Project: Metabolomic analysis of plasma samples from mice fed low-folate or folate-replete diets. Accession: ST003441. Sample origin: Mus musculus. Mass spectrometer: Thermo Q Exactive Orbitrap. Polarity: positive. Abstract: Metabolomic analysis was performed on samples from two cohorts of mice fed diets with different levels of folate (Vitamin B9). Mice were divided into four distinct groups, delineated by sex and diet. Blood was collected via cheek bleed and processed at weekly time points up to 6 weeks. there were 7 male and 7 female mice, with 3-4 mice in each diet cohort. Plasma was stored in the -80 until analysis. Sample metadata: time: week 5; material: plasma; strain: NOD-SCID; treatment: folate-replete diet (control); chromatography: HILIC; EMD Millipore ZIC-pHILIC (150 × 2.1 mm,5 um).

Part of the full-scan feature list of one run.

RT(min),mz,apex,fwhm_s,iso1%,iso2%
0.08,85.076,1.5e6,5,-,-
0.16,135.102,3.6e7,14,-,-
0.16,114.091,2.7e6,7,-,-
0.18,85.076,2.4e6,4,-,-
0.18,103.087,6.9e5,5,-,-
0.32,114.091,2.7e6,14,-,-
0.32,95.060,9.0e5,36,-,-
0.34,136.105,2.2e6,6,-,-
0.40,112.087,1.1e6,51,-,-
0.44,118.086,6.5e5,8,9,-
0.46,149.023,2.0e6,12,-,-
0.48,135.102,3.8e7,25,-,-
0.50,85.076,1.9e6,6,-,-
0.56,149.023,2.2e6,14,-,-
0.64,85.076,1.1e6,7,-,-
0.68,114.091,2.7e6,21,-,-
0.68,171.113,2.6e6,14,-,-
0.68,83.060,6.8e5,36,-,-
0.72,85.076,8.5e5,4,-,-
0.74,89.060,4.9e6,21,-,-
0.74,73.065,4.3e6,46,-,-
0.74,124.087,3.4e6,17,-,-
0.74,117.091,2.9e6,59,-,-
0.86,135.102,3.7e7,8,-,-
0.86,114.091,2.7e6,21,-,-
0.86,88.076,8.0e5,41,-,-
0.88,212.091,6.5e5,11,-,-
0.94,135.102,3.3e7,10,-,-
0.94,95.060,8.2e5,10,-,-
0.96,144.982,3.0e6,80,-,-
0.96,85.076,1.7e6,5,-,-
1.08,171.113,2.7e6,22,-,-
1.08,95.060,9.2e5,31,-,-
1.12,149.023,2.1e6,24,-,-
1.14,136.105,2.3e6,5,-,-
1.16,85.076,2.1e6,7,-,-
1.16,112.087,9.7e5,16,-,-
1.18,114.091,2.5e6,13,-,-
1.28,135.102,3.4e7,8,-,-
1.40,124.087,3.1e6,81,-,-
1.44,89.060,5.1e6,17,-,-
1.44,73.065,3.9e6,8,-,-
1.44,117.091,2.7e6,19,-,-
1.52,627.534,4.5e6,7,42,13
1.52,904.590,3.5e6,8,55,20
1.52,902.393,2.6e6,8,70,22
1.52,887.563,1.6e6,8,54,21
1.52,869.371,9.6e5,9,59,-
1.52,599.503,8.7e5,8,36,-
1.52,876.558,6.9e5,7,49,-
1.54,885.366,2.9e6,8,64,21
1.54,125.000,2.3e6,5,-,-
1.56,854.554,1.4e6,15,-,-
1.56,89.616,1.4e6,14,-,-
1.56,84.394,1.2e6,5,-,-
1.56,805.555,1.2e6,15,-,-
1.56,578.437,1.1e6,8,52,-
1.56,607.458,9.6e5,8,56,-
1.56,636.478,9.3e5,8,70,-
1.56,665.498,9.1e5,8,65,-
1.56,858.586,8.8e5,15,45,-
1.56,764.519,8.7e5,15,47,-
1.56,674.286,8.0e5,10,-,-
1.56,792.551,6.8e5,9,42,-
1.58,806.568,8.9e7,17,50,-
1.58,756.552,7.6e6,20,44,-
1.58,89.618,4.3e6,14,-,-
1.58,830.568,2.9e6,14,52,-
1.58,87.063,2.1e6,7,-,-
1.58,89.729,2.1e6,16,-,-
1.58,856.573,7.9e5,15,46,-
1.58,89.728,6.8e5,15,-,-
1.60,834.599,2.8e7,21,-,-
1.60,84.284,1.2e7,7,-,-
1.60,832.584,1.2e7,17,61,-
1.60,780.552,7.0e6,17,-,-
1.60,86.951,4.6e6,20,-,-
1.60,732.553,3.6e6,20,42,-
1.60,87.175,2.6e6,7,-,-
1.60,92.732,1.3e6,17,-,-
1.60,820.583,1.3e6,15,57,-
1.60,770.566,1.1e6,16,50,-
1.60,86.950,1.1e6,6,-,-
1.60,89.842,9.9e5,8,-,-
1.60,758.510,8.5e5,18,-,-
1.60,795.607,7.4e5,18,-,-
1.62,782.568,9.5e7,20,50,-
1.62,784.582,6.4e7,20,44,-
1.62,836.608,6.1e6,18,39,-
1.62,804.552,2.8e6,16,-,-
1.62,86.950,1.1e6,22,-,-
1.62,730.537,1.1e6,14,37,-
1.62,766.573,8.9e5,22,-,-
1.62,855.558,8.3e5,18,-,-
1.62,818.604,7.0e5,23,64,-
1.64,184.073,1.7e7,36,-,-
1.64,772.583,4.4e6,18,-,-
1.64,797.587,7.9e5,15,-,-
1.66,781.555,3.3e6,20,-,-
1.66,87.175,2.5e6,13,-,-
1.66,310.310,2.1e6,15,-,-
1.66,87.397,1.2e6,8,-,-
1.66,792.587,1.0e6,18,45,-
1.66,745.557,7.7e5,18,-,-
1.66,786.673,7.1e5,20,-,-
1.68,758.567,2.3e8,21,47,-
1.68,835.603,1.5e7,21,-,-
1.68,84.285,1.1e7,13,-,-
1.68,84.396,5.3e6,20,-,-
1.68,84.283,3.0e6,24,-,-
1.68,87.287,1.2e6,18,-,-
1.68,90.177,1.2e6,20,-,-
1.68,746.567,9.6e5,21,54,-
1.68,89.842,9.4e5,12,-,-
1.68,768.551,9.2e5,20,-,-
1.68,796.619,7.5e5,17,-,-
1.70,703.573,6.3e6,25,48,12
1.70,734.568,4.4e6,24,44,13
1.70,87.511,2.9e6,22,-,-
1.70,90.066,2.4e6,21,-,-
1.70,773.587,2.1e6,25,56,-
1.70,800.614,1.8e6,21,57,23
1.70,796.583,1.7e6,18,-,-
1.70,338.341,1.7e6,15,26,-
1.70,768.588,1.5e6,15,-,-
1.70,794.603,1.5e6,16,-,-
1.70,84.620,1.3e6,23,-,-
1.70,838.627,1.1e6,18,64,-
1.70,265.252,1.1e6,13,-,-
1.70,798.597,1.0e6,16,57,-
1.70,746.604,7.6e5,21,50,-
1.70,860.612,7.2e5,14,-,-
1.70,650.438,6.9e5,9,40,-
1.72,786.598,1.3e8,23,47,16
1.72,810.599,5.1e7,22,53,-
1.72,393.286,1.6e7,15,22,4
1.72,376.259,1.0e7,16,25,-
1.72,87.399,6.1e6,16,-,-
1.72,125.000,3.1e6,17,-,-
1.72,84.508,2.6e6,13,-,-
1.72,263.237,2.1e6,16,-,-
1.72,744.553,1.7e6,20,-,-
1.72,701.558,1.6e6,18,49,-
1.72,87.398,1.4e6,16,-,-
1.72,312.326,6.6e5,17,-,-
1.74,282.279,4.6e7,16,20,2
1.74,280.263,1.7e7,15,18,-
1.74,813.681,1.7e6,52,-,-
1.74,563.551,1.4e6,9,43,-
1.74,254.248,9.2e5,17,-,-
1.74,811.666,9.0e5,31,-,-
1.74,329.005,8.4e5,15,-,-
1.74,689.558,7.7e5,20,45,-
1.74,278.248,7.5e5,17,-,-
1.75,570.352,1.9e6,22,-,-
1.75,239.164,1.7e6,10,-,-
1.75,279.232,1.2e6,13,-,-
1.75,327.008,9.1e5,13,-,-
1.75,219.195,8.4e5,12,-,-
1.79,256.263,2.2e6,20,-,-
1.79,550.388,1.9e6,22,-,-
1.79,538.387,1.3e6,25,47,-
1.79,552.403,1.1e6,22,25,-
1.79,171.138,7.0e5,13,-,-
1.81,568.339,3.0e7,22,-,-
1.81,502.293,1.6e6,22,-,-
1.81,585.271,7.0e5,9,-,-
1.83,115.112,1.1e7,5,8,-
1.83,546.357,1.1e7,25,-,-
1.83,526.377,5.2e6,24,14,-
1.85,280.136,2.2e6,17,16,-
1.85,548.373,1.9e6,25,-,-
1.87,191.164,5.0e7,9,11,1
1.87,173.154,3.2e6,9,16,-
1.87,208.191,1.7e6,8,-,-
1.87,156.138,1.6e6,9,-,-
1.87,454.293,1.5e6,17,26,-
1.87,158.154,1.1e6,13,-,-
1.87,100.076,1.0e6,10,-,-
1.87,480.309,9.0e5,20,-,-
1.87,426.357,7.8e5,18,-,-
1.87,571.359,7.5e5,20,-,-
1.87,551.391,6.7e5,24,-,-
1.89,547.360,3.4e6,24,-,-
1.89,228.196,2.0e6,22,21,-
1.89,185.077,1.2e6,31,-,-
1.91,496.340,2.3e8,22,27,5
1.91,520.340,1.8e8,22,28,-
1.91,524.371,9.7e7,25,30,-
1.91,522.356,6.1e7,23,29,-
1.91,544.340,4.6e7,22,29,-
1.91,569.343,9.8e6,22,-,-
1.91,494.324,7.7e6,20,-,-
1.91,518.323,4.2e6,24,-,-
1.91,510.355,3.1e6,24,30,7
1.91,478.292,2.3e6,17,-,-
1.91,526.292,1.8e6,17,-,-
1.91,237.148,1.2e6,14,-,-
1.91,296.131,7.4e5,13,-,-
1.91,508.376,6.5e5,22,-,-
